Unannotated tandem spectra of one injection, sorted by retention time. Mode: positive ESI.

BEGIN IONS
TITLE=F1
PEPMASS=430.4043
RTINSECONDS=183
99.042 701
102.088 270
105.070 243
109.102 226
115.039 353
121.100 320
123.113 315
159.066 794
197.038 221
216.118 999
227.024 243
234.984 221
237.139 265
253.104 237
292.137 210
296.141 232
316.813 248
345.160 237
348.083 259
375.034 281
375.250 226
382.111 259
385.136 281
386.339 232
387.118 243
396.116 348
403.657 254
406.115 320
END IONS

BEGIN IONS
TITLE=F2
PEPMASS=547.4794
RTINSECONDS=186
187.092 119
189.059 130
194.210 116
198.070 102
246.002 102
268.159 160
274.138 105
284.125 121
285.128 999
286.134 110
287.128 102
289.101 99
289.135 138
297.079 108
387.168 124
428.165 138
434.065 121
463.155 105
483.116 116
502.098 127
502.789 212
505.148 108
527.990 110
534.945 97
535.295 130
540.632 152
545.149 127
545.259 218
END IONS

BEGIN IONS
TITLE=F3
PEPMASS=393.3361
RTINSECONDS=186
120.955 896
123.054 758
139.073 689
148.053 930
165.052 586
177.114 655
181.051 930
198.106 827
200.993 637
204.259 913
205.986 775
206.126 603
208.125 879
209.045 706
210.082 861
223.077 758
233.202 706
238.013 775
238.944 758
245.073 689
251.084 741
264.129 844
280.068 672
327.113 999
328.121 603
387.909 620
391.164 758
391.212 792
END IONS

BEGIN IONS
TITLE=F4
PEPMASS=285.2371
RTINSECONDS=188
109.100 946
121.063 824
121.100 999
125.020 789
129.055 613
133.098 911
135.124 543
151.010 753
151.115 876
151.144 753
157.060 578
167.127 701
181.090 753
183.111 753
188.092 771
189.128 894
191.800 596
207.139 894
211.162 736
225.111 280
237.102 561
248.173 859
253.081 789
265.853 753
266.181 508
282.347 666
283.108 526
283.149 701
END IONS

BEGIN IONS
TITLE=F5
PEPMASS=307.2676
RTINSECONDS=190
136.076 313
151.036 393
163.028 474
168.061 666
174.967 313
180.047 555
181.068 303
196.248 686
199.076 393
207.109 363
215.080 283
216.181 373
217.086 393
218.111 393
219.141 484
223.046 575
228.070 414
230.058 313
235.074 404
241.058 313
264.109 515
265.992 343
283.986 333
287.117 555
290.193 343
291.108 363
305.137 999
305.175 373
END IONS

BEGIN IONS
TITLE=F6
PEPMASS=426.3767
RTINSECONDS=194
165.128 395
167.070 379
189.091 348
211.091 581
230.106 372
235.059 341
275.166 434
282.078 418
287.171 449
291.113 434
318.169 410
328.888 379
342.693 418
347.176 348
349.140 457
353.145 449
375.254 372
395.227 348
409.186 395
409.247 348
415.223 999
415.724 604
416.224 558
423.215 635
423.740 705
424.239 635
424.695 418
424.752 426
END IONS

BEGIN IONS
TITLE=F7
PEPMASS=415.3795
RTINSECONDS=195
116.118 714
125.066 677
133.082 999
143.022 595
152.122 856
153.088 559
155.069 523
181.049 702
205.081 618
225.045 511
225.104 511
251.983 535
268.034 630
298.111 535
305.099 583
327.151 583
345.195 511
353.182 511
373.084 654
377.231 559
383.148 571
393.204 583
397.081 559
397.156 571
398.176 642
399.237 559
401.156 523
407.666 535
END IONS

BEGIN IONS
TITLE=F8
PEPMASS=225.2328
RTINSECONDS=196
107.043 77
121.067 207
121.099 248
123.080 158
125.102 198
127.113 203
135.075 171
149.098 257
157.052 180
157.894 207
161.138 239
163.109 216
165.085 85
170.067 297
178.959 234
179.073 207
179.105 243
180.145 189
186.235 162
189.124 122
191.188 198
207.137 999
209.110 185
209.136 122
213.077 324
223.017 189
223.089 526
223.127 342
END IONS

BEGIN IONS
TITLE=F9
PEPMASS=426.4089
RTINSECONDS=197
125.071 309
133.083 458
177.106 477
197.107 361
210.110 342
219.123 470
221.146 380
232.130 316
241.132 438
263.037 374
263.146 658
285.157 999
307.185 342
326.156 303
332.116 322
371.225 380
382.071 387
382.225 348
391.215 309
393.694 342
395.117 367
397.137 322
409.255 432
411.238 387
412.171 348
415.234 348
417.261 348
424.211 309
END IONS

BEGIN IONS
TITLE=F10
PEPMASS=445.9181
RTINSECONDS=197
188.102 206
201.134 170
224.088 188
227.053 181
235.172 166
242.103 188
259.076 173
261.089 192
275.140 195
275.196 184
279.002 170
296.153 162
303.105 184
318.166 203
345.143 170
349.178 217
391.201 288
395.117 162
415.219 181
420.135 251
427.246 192
430.260 203
434.673 166
434.763 324
435.260 162
437.238 999
437.742 335
438.734 184
END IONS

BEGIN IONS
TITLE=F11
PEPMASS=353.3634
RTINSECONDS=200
109.062 217
181.087 157
189.086 227
191.144 194
193.124 180
200.767 273
209.116 180
220.081 231
237.181 213
242.977 171
244.826 204
245.035 208
251.128 208
257.120 241
258.078 287
281.010 208
282.179 273
286.766 282
292.966 171
309.091 176
334.167 157
335.190 291
335.227 208
337.160 157
340.127 167
351.136 176
351.182 999
351.215 616
END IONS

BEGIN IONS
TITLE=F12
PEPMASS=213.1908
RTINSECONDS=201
80.988 532
112.073 177
130.012 129
149.096 822
155.106 596
158.938 564
163.071 548
172.125 548
174.991 709
195.103 741
197.093 435
201.093 999
205.058 725
211.089 596
211.141 693
END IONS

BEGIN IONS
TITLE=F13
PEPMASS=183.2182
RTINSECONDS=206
121.102 213
141.948 231
145.109 299
153.053 189
153.130 305
156.138 999
157.136 360
164.115 347
165.093 213
END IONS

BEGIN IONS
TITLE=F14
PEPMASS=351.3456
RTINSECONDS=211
91.008 156
118.948 243
121.098 186
129.059 150
137.055 147
145.102 160
158.853 150
192.081 153
199.029 166
209.114 143
218.100 140
219.138 190
235.092 999
237.110 140
239.153 196
269.098 143
277.112 150
291.178 156
292.133 147
293.137 583
303.180 140
306.126 166
315.086 156
333.169 170
335.224 147
349.163 526
349.174 166
349.187 513
END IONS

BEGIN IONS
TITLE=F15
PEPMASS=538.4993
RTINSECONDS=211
111.043 372
149.060 372
163.067 321
181.082 386
209.117 394
213.095 394
297.103 408
303.045 357
351.118 430
363.132 379
367.201 386
368.136 335
407.161 408
409.095 379
433.314 394
437.108 401
447.920 350
456.204 328
469.285 343
491.140 372
505.205 335
527.310 707
528.310 328
535.248 343
535.819 999
536.234 481
536.310 781
536.828 343
END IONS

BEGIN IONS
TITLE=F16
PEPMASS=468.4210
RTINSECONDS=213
101.062 210
111.043 220
127.071 244
134.106 201
139.050 201
154.092 244
173.104 249
181.082 205
182.053 215
213.127 225
217.105 808
220.044 229
235.114 225
255.082 272
289.101 229
316.125 205
327.197 210
329.157 253
337.209 205
345.147 205
351.174 378
393.162 220
426.149 244
433.204 999
435.220 220
451.214 440
452.223 253
465.243 287
END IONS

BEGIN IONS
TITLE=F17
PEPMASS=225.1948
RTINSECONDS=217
93.908 553
105.068 910
109.029 875
127.075 446
133.102 696
136.072 910
137.060 732
143.084 999
143.108 821
143.954 428
144.026 178
150.978 767
151.113 642
163.100 214
165.089 803
179.101 928
183.096 857
185.967 428
186.950 607
189.090 928
192.109 571
203.078 250
207.045 642
207.096 767
207.128 732
209.155 571
218.892 696
223.125 910
END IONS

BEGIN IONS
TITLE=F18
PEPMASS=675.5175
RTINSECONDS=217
116.980 348
127.049 419
145.083 367
151.037 999
163.080 361
169.048 503
282.053 303
283.092 380
285.114 322
299.678 335
305.149 309
313.089 554
327.176 309
328.043 342
330.104 316
331.156 387
336.133 322
351.186 361
369.135 354
377.427 342
381.124 361
398.063 316
433.162 303
547.193 309
636.033 316
638.876 335
645.325 419
665.863 322
END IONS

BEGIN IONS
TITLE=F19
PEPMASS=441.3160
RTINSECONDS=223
111.068 239
124.079 262
133.086 999
144.079 276
164.103 262
166.088 405
168.096 207
177.111 428
199.120 216
210.113 451
215.085 207
221.134 428
232.130 230
233.148 230
242.090 235
243.150 244
255.144 226
265.167 382
283.174 216
314.149 230
339.114 226
347.165 262
355.155 230
385.238 212
395.163 221
437.229 226
439.226 493
439.256 327
END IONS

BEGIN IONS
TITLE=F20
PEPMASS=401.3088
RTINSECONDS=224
143.109 382
144.060 281
153.050 292
167.066 500
181.190 298
184.205 269
200.076 309
202.062 269
205.083 258
209.078 421
217.090 500
231.126 348
254.058 415
271.091 286
290.179 275
322.103 269
323.114 275
323.179 264
325.673 292
325.698 337
331.118 342
349.208 298
353.197 286
365.193 281
369.204 286
383.147 999
388.111 281
399.194 752
END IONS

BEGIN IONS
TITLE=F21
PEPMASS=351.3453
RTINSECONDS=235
123.077 435
126.959 647
131.018 482
143.106 623
157.028 623
171.087 505
173.125 540
184.118 470
208.137 458
224.095 588
233.145 505
253.108 611
265.303 540
269.069 376
277.175 411
281.090 705
282.204 458
287.075 564
289.176 376
300.168 729
305.146 529
306.144 329
307.144 341
309.128 376
333.195 552
334.202 576
335.222 423
349.200 999
END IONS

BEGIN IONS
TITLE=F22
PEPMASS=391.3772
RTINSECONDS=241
107.087 133
125.094 155
131.050 136
133.096 133
139.078 130
140.044 130
149.099 192
171.105 146
173.109 161
184.140 149
185.866 164
187.130 164
189.205 140
192.084 143
195.839 233
227.128 239
245.135 171
277.825 143
291.158 133
295.849 140
307.092 149
309.103 155
343.222 133
345.211 133
355.211 394
372.156 171
373.219 999
389.191 158
END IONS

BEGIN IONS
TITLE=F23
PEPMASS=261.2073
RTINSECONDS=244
92.129 509
128.058 636
128.987 727
137.097 963
143.022 836
157.190 654
188.138 545
201.149 745
227.125 999
240.108 781
242.110 672
259.088 872
END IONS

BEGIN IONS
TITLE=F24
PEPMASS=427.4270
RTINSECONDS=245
103.055 622
131.086 593
140.030 796
145.071 869
183.064 869
209.146 782
214.154 709
215.168 608
221.094 622
222.091 608
234.097 709
239.162 622
262.068 782
267.150 680
283.287 839
285.805 608
300.760 825
325.137 652
336.143 695
336.870 622
351.186 593
383.279 608
395.177 652
411.268 666
416.153 738
425.156 695
425.212 970
425.243 999
END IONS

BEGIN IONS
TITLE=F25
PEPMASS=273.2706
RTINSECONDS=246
78.110 701
107.081 402
112.987 656
115.006 432
125.098 626
137.093 760
144.052 671
151.157 313
165.068 745
171.107 671
171.138 626
176.065 671
179.986 522
182.867 462
183.075 388
189.128 522
193.062 671
211.096 447
211.130 641
213.168 790
217.145 596
229.160 596
237.142 388
245.105 999
271.095 745
271.191 164
END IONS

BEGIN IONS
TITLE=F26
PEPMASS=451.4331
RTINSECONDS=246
125.096 400
137.095 409
143.106 476
144.078 476
167.073 400
209.155 400
215.102 438
223.098 542
223.134 447
228.155 428
251.127 495
253.104 466
269.137 400
273.118 419
315.037 419
315.171 485
335.175 438
336.184 419
337.159 495
348.131 561
352.102 409
353.197 419
375.203 409
397.237 400
405.121 380
433.246 571
449.221 628
449.250 999
END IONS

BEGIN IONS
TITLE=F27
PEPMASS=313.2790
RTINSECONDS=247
99.044 915
122.035 554
123.083 566
131.050 494
147.116 578
148.112 518
150.068 578
156.931 734
165.083 590
186.931 999
189.087 566
212.200 927
213.206 795
223.086 518
225.112 530
228.080 770
229.061 650
235.174 542
238.031 518
266.126 686
272.085 686
273.069 674
275.046 505
275.164 578
278.173 578
285.102 505
293.204 710
311.164 734
END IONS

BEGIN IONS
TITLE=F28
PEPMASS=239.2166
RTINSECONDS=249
77.902 35
93.939 60
99.078 133
105.033 445
106.041 123
108.088 144
121.058 196
123.041 151
128.080 119
132.143 151
161.197 172
162.948 182
163.073 999
163.866 200
164.081 284
165.078 81
219.139 158
237.108 81
237.231 193
END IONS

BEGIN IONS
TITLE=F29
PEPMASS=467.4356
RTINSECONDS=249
105.070 702
117.089 702
119.083 656
166.092 812
167.068 671
173.935 640
182.123 671
205.864 749
210.076 656
228.032 718
235.060 796
239.172 702
247.062 796
257.149 812
261.119 656
266.818 812
271.145 671
291.159 656
298.116 671
309.163 999
375.126 921
403.200 702
428.787 765
438.244 718
448.734 686
449.258 718
451.267 671
465.238 936
END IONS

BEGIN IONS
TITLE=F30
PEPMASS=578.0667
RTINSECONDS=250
133.083 452
153.051 436
165.086 460
173.075 389
184.067 396
192.079 380
193.081 500
211.072 389
219.072 500
221.138 444
244.149 389
265.165 365
341.134 452
352.212 389
352.851 444
359.147 396
360.170 563
426.137 373
451.227 571
485.293 460
521.059 396
560.332 452
561.576 491
563.322 412
568.354 396
572.612 555
575.177 389
575.325 999
END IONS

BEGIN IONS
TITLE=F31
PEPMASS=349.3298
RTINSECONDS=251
162.083 603
166.973 619
167.027 571
185.186 460
207.068 745
209.108 999
235.142 539
236.193 777
244.152 888
246.127 492
251.154 190
256.231 397
285.173 745
289.169 539
293.131 539
294.229 492
295.148 682
303.112 492
303.178 952
304.128 856
306.109 476
316.791 444
329.208 603
333.206 587
347.119 555
347.148 698
347.186 856
349.328 206
END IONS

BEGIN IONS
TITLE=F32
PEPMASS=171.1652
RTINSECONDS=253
99.044 425
101.019 406
107.087 366
111.045 999
115.033 791
125.105 643
128.980 158
132.109 356
142.124 465
143.113 406
150.905 346
155.101 346
END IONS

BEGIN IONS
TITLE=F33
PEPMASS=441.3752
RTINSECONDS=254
125.136 590
135.159 506
137.097 542
163.108 518
177.051 481
183.112 470
199.094 590
208.065 506
225.127 626
235.093 602
250.111 590
255.159 566
262.155 674
266.152 470
267.146 698
269.163 554
281.128 626
340.998 470
351.996 566
355.184 566
357.125 506
373.232 578
403.233 481
423.230 999
426.236 590
427.223 530
439.232 819
439.313 662
END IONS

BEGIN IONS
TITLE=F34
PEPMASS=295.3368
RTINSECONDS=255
79.955 358
95.049 310
95.088 358
105.036 407
107.085 289
109.100 393
111.079 593
119.083 469
121.104 296
151.110 282
160.131 344
163.105 262
179.178 276
180.135 289
183.099 269
186.127 282
191.029 289
200.114 310
207.136 282
209.117 351
227.999 434
232.213 296
249.215 358
252.211 262
267.045 269
277.216 999
279.163 351
293.180 365
END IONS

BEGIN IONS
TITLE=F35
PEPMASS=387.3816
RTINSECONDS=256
99.080 430
119.085 526
135.043 451
149.070 494
151.108 494
167.073 537
217.155 419
233.050 494
245.089 430
259.151 516
269.085 441
275.065 505
276.824 441
277.185 505
277.218 494
280.071 516
293.209 988
310.073 473
313.199 537
316.140 473
331.247 526
339.118 462
342.142 451
357.663 634
369.283 612
371.239 999
385.190 462
385.287 516
END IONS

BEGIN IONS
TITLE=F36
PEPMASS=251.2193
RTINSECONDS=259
95.082 507
119.048 784
137.060 815
146.993 522
151.103 399
152.076 676
159.034 753
165.017 615
169.124 784
176.104 815
194.050 661
205.054 184
208.059 999
217.161 815
223.068 461
224.795 522
232.070 615
236.162 722
238.803 615
249.143 630
END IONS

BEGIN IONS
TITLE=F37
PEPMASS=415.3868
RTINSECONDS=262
111.136 723
112.034 482
125.096 540
143.054 631
143.110 643
147.116 459
153.092 689
162.065 448
163.083 712
171.097 540
185.894 459
191.069 792
219.069 505
227.128 999
241.168 459
263.130 471
274.163 482
305.202 505
325.167 528
350.125 689
354.267 540
361.230 517
377.235 471
397.226 723
398.228 528
399.236 884
400.195 631
413.215 827
END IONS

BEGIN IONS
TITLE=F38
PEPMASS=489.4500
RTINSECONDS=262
121.098 896
122.066 433
127.072 463
130.043 494
135.113 463
151.072 999
191.071 546
215.158 556
227.129 814
243.165 474
246.139 474
249.028 433
260.114 505
265.083 494
265.141 659
266.147 463
301.164 752
309.161 453
361.193 484
390.215 556
429.147 566
447.195 443
469.323 505
471.260 711
472.266 814
473.284 453
486.857 546
487.379 793
END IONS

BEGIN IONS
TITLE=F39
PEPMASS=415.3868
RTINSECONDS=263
107.088 369
125.092 323
133.060 315
137.093 307
167.074 323
169.063 307
171.101 615
172.101 638
184.935 307
209.153 338
224.015 400
227.130 999
235.094 346
271.111 400
303.158 346
306.156 369
339.121 454
343.957 300
350.144 415
366.243 338
370.283 384
388.664 346
397.222 546
397.259 338
399.181 315
401.124 392
412.457 300
413.153 323
END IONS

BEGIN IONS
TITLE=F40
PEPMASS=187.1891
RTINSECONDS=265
84.069 337
95.089 487
98.962 999
109.038 712
125.097 462
145.099 400
146.897 449
156.070 799
161.967 412
163.111 699
167.092 687
167.208 150
169.125 624
171.100 674
END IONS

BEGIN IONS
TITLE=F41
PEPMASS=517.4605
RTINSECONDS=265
105.067 574
125.023 666
133.102 551
139.079 563
188.099 631
211.132 563
217.140 804
221.136 574
234.156 700
235.785 689
243.157 654
253.124 735
253.149 608
265.163 631
298.145 620
309.197 999
344.109 689
344.216 563
353.216 654
362.677 700
418.086 850
427.197 666
427.760 608
439.270 574
459.163 597
498.483 689
501.318 620
514.524 631
END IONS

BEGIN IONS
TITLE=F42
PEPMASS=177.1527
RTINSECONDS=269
109.105 803
110.007 753
125.092 704
129.117 803
132.978 589
153.021 835
154.029 819
154.076 999
154.999 622
158.005 851
158.116 803
158.963 573
161.065 901
170.069 934
175.118 688
END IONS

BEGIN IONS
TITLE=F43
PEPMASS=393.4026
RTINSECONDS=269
114.091 420
129.072 532
163.109 430
165.128 504
177.055 420
177.134 551
181.052 439
181.089 625
206.986 430
208.093 345
212.134 345
225.093 532
239.164 420
253.086 439
254.132 308
261.095 439
278.139 411
307.181 355
319.225 383
325.132 364
341.211 318
341.258 383
349.141 523
375.233 411
377.252 765
378.266 373
391.213 999
391.242 476
END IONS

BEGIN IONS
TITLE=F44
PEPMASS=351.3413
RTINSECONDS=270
119.060 291
143.100 366
160.134 391
165.146 458
187.115 333
205.121 416
213.051 333
236.091 283
247.787 316
259.224 250
267.158 291
278.228 366
296.211 325
297.164 341
303.201 325
327.195 333
333.118 258
339.086 474
348.219 191
349.166 400
349.194 999
349.334 166
END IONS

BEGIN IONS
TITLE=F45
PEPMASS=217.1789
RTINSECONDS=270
113.900 906
135.081 888
173.079 592
176.082 999
177.089 721
195.092 740
197.057 944
199.129 684
203.117 203
215.115 462
END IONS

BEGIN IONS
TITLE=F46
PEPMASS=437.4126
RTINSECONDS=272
141.962 191
149.098 191
187.045 274
187.993 206
217.010 284
219.026 191
234.157 211
263.118 201
265.104 235
277.211 240
279.102 191
319.188 309
336.161 245
338.079 191
340.120 196
341.365 211
383.247 225
392.196 191
399.107 196
399.167 215
399.254 215
416.323 206
417.156 215
420.234 215
423.242 274
427.206 279
435.232 999
435.265 754
END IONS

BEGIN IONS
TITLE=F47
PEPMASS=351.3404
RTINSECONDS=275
125.095 360
136.022 278
139.047 369
147.072 344
165.129 369
168.994 328
183.106 360
190.095 311
235.133 229
255.792 221
262.013 385
269.101 295
284.132 197
291.159 319
293.162 442
319.890 336
332.197 369
334.304 213
335.189 287
347.734 98
349.167 344
349.199 999
END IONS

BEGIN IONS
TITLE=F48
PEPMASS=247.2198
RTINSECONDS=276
137.006 999
164.855 649
171.034 583
178.013 949
181.130 766
192.064 716
193.097 999
197.113 516
201.112 699
207.007 782
213.112 816
220.174 732
227.137 766
228.104 633
232.076 799
232.210 683
244.295 250
END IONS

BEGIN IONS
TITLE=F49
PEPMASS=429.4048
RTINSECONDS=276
107.082 486
113.097 526
129.075 579
165.057 592
207.139 500
215.101 513
220.067 671
223.133 552
227.080 565
231.125 473
239.168 539
271.152 736
275.145 986
277.218 684
288.263 710
297.224 644
367.210 500
368.198 486
372.080 697
380.142 789
383.178 684
387.189 526
410.257 500
413.231 526
427.195 618
427.209 999
427.221 907
427.235 710
END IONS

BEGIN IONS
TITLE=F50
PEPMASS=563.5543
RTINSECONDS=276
169.098 782
175.104 680
207.064 768
217.134 680
240.049 768
247.099 753
275.161 840
291.152 709
293.131 724
347.820 883
357.701 666
380.142 753
381.140 753
393.985 724
447.312 999
448.243 695
450.297 768
473.215 666
477.162 854
485.290 782
501.979 768
505.253 709
518.325 912
518.996 797
540.193 680
545.134 782
560.309 709
561.337 768
END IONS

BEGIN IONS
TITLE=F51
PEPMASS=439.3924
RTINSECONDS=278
157.894 545
158.031 465
163.003 465
235.218 465
249.089 465
255.048 477
276.126 534
298.250 647
302.084 432
319.148 443
324.230 432
325.661 500
331.190 522
342.250 432
352.149 647
359.178 522
373.137 636
378.239 432
379.180 465
397.183 432
399.148 488
408.111 602
419.221 568
419.282 534
436.286 454
436.740 477
437.144 500
437.222 999
END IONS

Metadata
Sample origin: Homo sapiens
Instrument: maXis
Run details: method: electrospray ionization (positive), C18 reverse phase, maXis Impact; clinical group: healthy; extract: ethanol-water (1:1); material: skin swab
Dataset: 3D molecular analysis of skin surface -man -Woman. MS/MS Data
